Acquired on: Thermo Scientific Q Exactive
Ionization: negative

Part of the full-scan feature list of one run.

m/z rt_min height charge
915.487 17.73 3.6e5 -
824.996 17.73 3.4e5 -
920.046 17.73 5.6e5 -
788.490 17.73 5.5e5 -
694.005 17.74 1.6e6 -
687.021 17.74 5.9e5 -
885.966 17.74 5.4e5 -
364.978 17.74 2.5e5 -
986.011 17.74 9.2e5 -
717.966 17.74 8.7e5 -
756.542 17.74 6.4e5 2
922.973 17.74 5.5e5 2
911.994 17.74 3.6e5 -
645.517 17.75 1.3e6 -
850.525 17.75 1.1e6 -
329.988 17.75 3.7e5 -
756.979 17.75 3.6e5 -
839.045 17.75 3.6e5 -
877.976 17.75 3.5e5 -
847.031 17.75 3.0e5 -
977.021 17.75 5.7e5 -
624.983 17.75 3.5e5 -
282.975 17.75 3.0e5 -
390.034 17.76 7.3e5 -
669.479 17.76 5.5e5 -
899.512 17.76 5.2e5 -
550.625 17.76 3.9e5 -
156.001 17.76 3.9e5 -
636.018 17.76 3.1e5 -
156.928 17.76 2.9e5 -
262.877 17.76 2.5e5 -
891.024 17.76 1.3e6 -
602.976 17.76 5.8e5 -
860.996 17.76 5.3e5 -
429.024 17.76 4.6e5 -
963.973 17.76 4.4e5 -
934.953 17.76 4.2e5 -
800.471 17.76 3.9e5 -
526.989 17.76 3.4e5 -
142.327 17.76 2.9e5 -
676.992 17.76 2.8e5 -
139.725 17.76 2.6e5 -
653.505 17.77 6.8e5 -
799.046 17.77 6.3e5 -
723.026 17.77 5.8e5 -
951.993 17.77 5.0e5 2
587.475 17.77 4.7e5 -
139.728 17.77 4.4e5 -
612.504 17.77 3.6e5 -
387.267 17.77 1.7e6 1
961.047 17.77 1.6e6 -
686.519 17.77 1.5e6 -
469.350 17.77 8.8e5 -
887.030 17.77 6.0e5 2
563.515 17.77 5.5e5 -
562.971 17.77 5.0e5 -
944.508 17.77 4.7e5 -
841.473 17.77 4.3e5 -
605.017 17.77 4.2e5 -
365.965 17.77 3.8e5 -
222.891 17.78 8.1e5 -
304.817 17.78 7.3e5 -
157.053 17.78 3.2e5 -
905.012 17.78 3.2e5 -
82.003 17.78 6.0e5 -
633.537 17.78 3.5e5 -
176.984 17.78 2.6e5 -
106.041 17.79 8.5e5 -
703.012 17.79 3.4e5 -
817.510 17.79 7.7e5 2
944.007 17.79 6.9e5 -
183.014 17.79 3.5e5 -
305.857 17.79 2.3e5 -
787.989 17.80 1.3e6 -
769.024 17.80 4.7e5 -
156.928 17.80 3.2e5 -
471.985 17.80 3.0e5 -
447.968 17.80 2.9e5 -
222.894 17.80 9.3e5 -
899.012 17.80 8.9e5 1
694.505 17.80 8.4e5 -
714.955 17.80 4.7e5 -
751.482 17.80 4.7e5 -
767.983 17.80 4.5e5 -
759.470 17.80 4.4e5 -
561.975 17.80 3.9e5 -
723.525 17.80 3.5e5 -
520.974 17.80 3.4e5 -
928.531 17.80 2.9e5 -
776.008 17.81 1.5e6 2
563.013 17.81 1.4e6 -
809.524 17.81 1.2e6 -
468.708 17.81 8.8e5 -
715.540 17.81 7.8e5 -
646.018 17.81 6.7e5 -
674.539 17.81 5.9e5 -
583.482 17.81 5.5e5 -
545.972 17.81 5.4e5 -
741.005 17.81 5.2e5 -
472.037 17.81 4.7e5 -
550.622 17.81 4.2e5 -
166.984 17.81 2.8e5 -
262.877 17.81 2.4e5 -
386.786 17.81 1.6e6 1
817.009 17.81 1.3e6 1
838.043 17.81 1.0e6 -
706.487 17.81 7.6e5 -
862.506 17.81 7.5e5 -
903.507 17.81 5.9e5 -
858.512 17.81 5.8e5 -
805.529 17.81 5.7e5 -
833.485 17.81 4.7e5 -
969.034 17.81 3.7e5 -
142.324 17.81 3.6e5 -
521.970 17.81 3.2e5 -
529.985 17.81 3.2e5 -
223.147 17.82 9.2e5 -
387.318 17.82 5.4e5 -
764.528 17.82 4.2e5 -
956.488 17.82 3.5e5 -
469.417 17.82 3.3e5 -
653.004 17.82 1.4e6 -
869.990 17.82 8.2e5 2
747.488 17.82 7.8e5 -
576.999 17.82 5.3e5 -
685.977 17.82 5.3e5 -
882.475 17.82 3.7e5 -
915.485 17.82 3.6e5 -
879.001 17.82 2.8e5 -
513.489 17.82 2.7e5 -
674.038 17.83 1.1e6 -
932.026 17.83 8.6e5 -
82.003 17.83 6.6e5 -
973.028 17.83 5.2e5 -
859.013 17.83 3.8e5 -
862.004 17.83 1.4e6 -
838.545 17.83 7.7e5 -
612.002 17.83 7.5e5 -
788.491 17.83 6.3e5 -
981.016 17.83 4.4e5 2
823.009 17.83 4.3e5 -
941.015 17.83 3.6e5 -
511.027 17.83 3.5e5 -
652.962 17.83 3.4e5 -
785.016 17.83 3.2e5 -
717.045 17.84 1.3e6 -
604.516 17.84 9.4e5 -
554.014 17.84 5.8e5 -
386.736 17.84 5.2e5 -
955.986 17.84 4.3e5 -
522.012 17.84 4.3e5 -
797.542 17.84 7.6e5 -
932.526 17.84 5.2e5 -
635.041 17.85 1.7e6 -
940.012 17.85 6.7e5 2
305.231 17.85 6.2e5 -
105.038 17.85 6.0e5 -
537.017 17.85 5.0e5 -
863.005 17.85 3.6e5 -
509.988 17.85 3.3e5 -
800.968 17.85 3.0e5 -
794.965 17.85 3.0e5 -
468.641 17.85 2.8e5 -
735.006 17.85 1.6e6 -
829.491 17.85 5.8e5 -
879.546 17.85 5.3e5 -
893.951 17.85 3.7e5 -
961.547 17.85 3.7e5 -
444.986 17.85 3.6e5 -
756.040 17.86 1.3e6 -
695.006 17.86 6.0e5 -
817.510 17.86 5.6e5 -
824.995 17.86 5.1e5 -
551.452 17.86 3.8e5 -
810.025 17.86 3.5e5 -
222.891 17.86 7.7e5 -
304.817 17.86 7.3e5 -
805.028 17.86 7.2e5 1
846.030 17.86 6.8e5 2
603.974 17.86 5.1e5 -
911.495 17.86 4.2e5 -
323.003 17.86 4.0e5 -
387.270 17.87 1.6e6 -
705.986 17.87 1.6e6 -
469.350 17.87 7.8e5 -
140.798 17.87 5.7e5 -
554.016 17.87 5.6e5 -
777.009 17.87 5.6e5 -
876.968 17.87 3.8e5 -
764.027 17.87 8.2e5 -
643.979 17.87 4.1e5 -
345.222 17.87 2.3e5 -
223.148 17.88 8.6e5 -
682.025 17.88 4.7e5 -
576.974 17.88 2.8e5 -
660.990 17.88 5.4e5 2
82.003 17.89 7.0e5 -
736.008 17.89 5.0e5 -
807.956 17.89 4.4e5 -
907.000 17.89 3.7e5 -
97.027 17.89 3.6e5 -
784.496 17.89 3.1e5 -
828.989 17.89 1.5e6 1
386.781 17.89 1.3e6 -
910.992 17.89 9.4e5 1
541.979 17.89 9.4e5 -
795.975 17.89 7.6e5 2
824.996 17.89 7.5e5 -
468.701 17.89 5.7e5 -
666.983 17.89 5.3e5 -
759.469 17.89 4.6e5 -
833.485 17.89 4.0e5 -
841.472 17.89 3.8e5 -
550.615 17.89 3.5e5 -
825.497 17.89 3.4e5 -
509.968 17.89 3.3e5 -
928.033 17.89 3.2e5 -
570.009 17.89 2.8e5 -
895.019 17.90 1.5e6 1
742.994 17.90 6.5e5 2
561.975 17.90 6.3e5 -
725.952 17.90 5.5e5 -
889.959 17.90 4.7e5 -
592.970 17.90 4.4e5 -
255.233 17.90 3.0e5 -
815.943 17.90 3.0e5 -
591.971 17.90 6.4e5 -
639.956 17.90 6.3e5 -
942.941 17.90 6.3e5 -
721.960 17.90 6.1e5 -
701.992 17.90 5.8e5 2
877.977 17.90 4.1e5 -
755.476 17.90 4.1e5 -
992.995 17.90 4.1e5 -
157.123 17.90 3.6e5 -
718.468 17.90 3.4e5 -
142.975 17.90 3.2e5 -
631.969 17.91 1.4e6 -
934.953 17.91 9.2e5 -
783.995 17.91 7.7e5 -
643.950 17.91 6.3e5 -
389.291 17.91 5.0e5 -
733.941 17.91 4.4e5 -
803.962 17.91 4.2e5 -
591.468 17.91 3.9e5 -
542.479 17.91 3.8e5 -
673.472 17.91 3.6e5 -
553.960 17.91 3.5e5 -
856.943 17.91 3.3e5 -
756.951 17.91 3.3e5 -
403.254 17.91 2.9e5 -
685.454 17.91 2.8e5 -
240.992 17.91 1.7e6 -
852.952 17.91 1.5e6 -
713.972 17.91 1.1e6 -
584.980 17.91 7.7e5 -
650.987 17.91 5.6e5 -
860.938 17.91 5.4e5 -
714.473 17.91 4.2e5 -
848.958 17.91 4.0e5 -
837.479 17.91 3.8e5 -
680.958 17.92 1.5e6 1
762.962 17.92 1.1e6 1
516.951 17.92 8.4e5 -
157.052 17.92 7.4e5 -
766.955 17.92 6.9e5 1
549.966 17.92 4.9e5 -
640.458 17.92 3.7e5 -
674.949 17.92 3.5e5 -
774.941 17.92 3.4e5 2
845.964 17.92 3.4e5 -
958.915 17.92 3.2e5 -
510.963 17.92 3.0e5 -
708.946 17.92 2.6e5 -
139.726 17.92 2.6e5 -
568.985 17.93 1.4e6 -
665.986 17.93 9.0e5 -
569.962 17.93 5.3e5 -
626.944 17.93 4.9e5 -
950.927 17.93 4.7e5 -
632.470 17.93 4.2e5 -
692.939 17.93 3.5e5 -
158.995 17.93 8.7e5 -
673.974 17.93 7.3e5 1
222.891 17.93 6.4e5 -
630.960 17.93 5.3e5 -
684.952 17.93 4.6e5 -
728.937 17.93 4.1e5 -
782.929 17.93 3.6e5 -
794.966 17.93 3.5e5 -
402.741 17.93 3.5e5 -
722.461 17.93 3.5e5 -
427.965 17.93 3.1e5 -
642.916 17.93 2.9e5 -
101.061 17.93 2.8e5 -
167.065 17.93 2.7e5 -
606.942 17.94 1.8e6 -
598.955 17.94 1.3e6 -
462.938 17.94 8.7e5 -
583.984 17.94 8.6e5 -
606.998 17.94 8.5e5 -
434.948 17.94 7.8e5 -
647.944 17.94 5.4e5 -
729.946 17.94 5.3e5 -
868.925 17.94 4.9e5 -
778.936 17.94 4.8e5 -
396.909 17.94 4.6e5 -
646.934 17.94 3.2e5 -
763.463 17.94 3.1e5 2
622.973 17.94 3.0e5 -
802.895 17.94 2.7e5 -
608.941 17.94 2.4e5 -
619.948 17.94 2.3e5 -
134.048 17.94 2.2e5 -
254.968 17.94 1.4e6 -
540.969 17.94 1.0e6 -
194.947 17.94 7.4e5 -
544.941 17.94 7.4e5 -
486.982 17.94 6.1e5 -
696.933 17.94 6.0e5 -
73.029 17.94 5.8e5 -
853.952 17.94 4.2e5 -
100.010 17.94 4.0e5 -
689.946 17.94 3.4e5 -
143.108 17.94 3.3e5 -
166.984 17.94 3.1e5 -
349.097 17.94 2.8e5 -
388.985 17.94 2.7e5 -
571.088 17.94 2.7e5 -
560.915 17.94 2.6e5 -
420.954 17.94 2.5e5 -
599.456 17.94 2.4e5 -
223.129 17.95 1.5e6 -
276.950 17.95 1.1e6 -
305.197 17.95 1.1e6 -
442.935 17.95 8.9e5 -
786.922 17.95 6.6e5 -
387.275 17.95 4.8e5 -
200.955 17.95 4.8e5 -
173.104 17.95 4.6e5 -
444.991 17.95 4.5e5 -
114.980 17.95 4.4e5 -
555.114 17.95 3.6e5 -
614.929 17.95 3.4e5 -
323.999 17.95 3.2e5 -
561.946 17.95 3.2e5 -
478.911 17.95 2.9e5 -
564.932 17.95 2.8e5 -
247.985 17.95 2.4e5 -
482.928 17.95 2.4e5 -
196.983 17.95 1.6e6 -
309.105 17.95 1.6e6 1
94.981 17.95 1.5e6 -
298.932 17.95 1.5e6 -
380.935 17.95 1.4e6 -
524.938 17.95 1.4e6 -
294.961 17.95 1.4e6 -
78.959 17.95 1.2e6 -
391.108 17.95 1.1e6 -
116.072 17.95 7.3e5 -
243.075 17.95 6.7e5 -
368.977 17.95 6.4e5 -
131.083 17.95 6.2e5 -
358.953 17.95 5.8e5 -
286.974 17.95 5.4e5 -
584.959 17.95 5.2e5 -
489.085 17.95 4.7e5 -
142.075 17.95 4.5e5 -
176.984 17.95 4.4e5 -
156.001 17.95 4.4e5 -
240.973 17.95 3.7e5 -
217.003 17.95 3.6e5 -
197.049 17.95 3.2e5 -
329.988 17.95 2.6e5 -
154.062 17.96 5.6e5 -
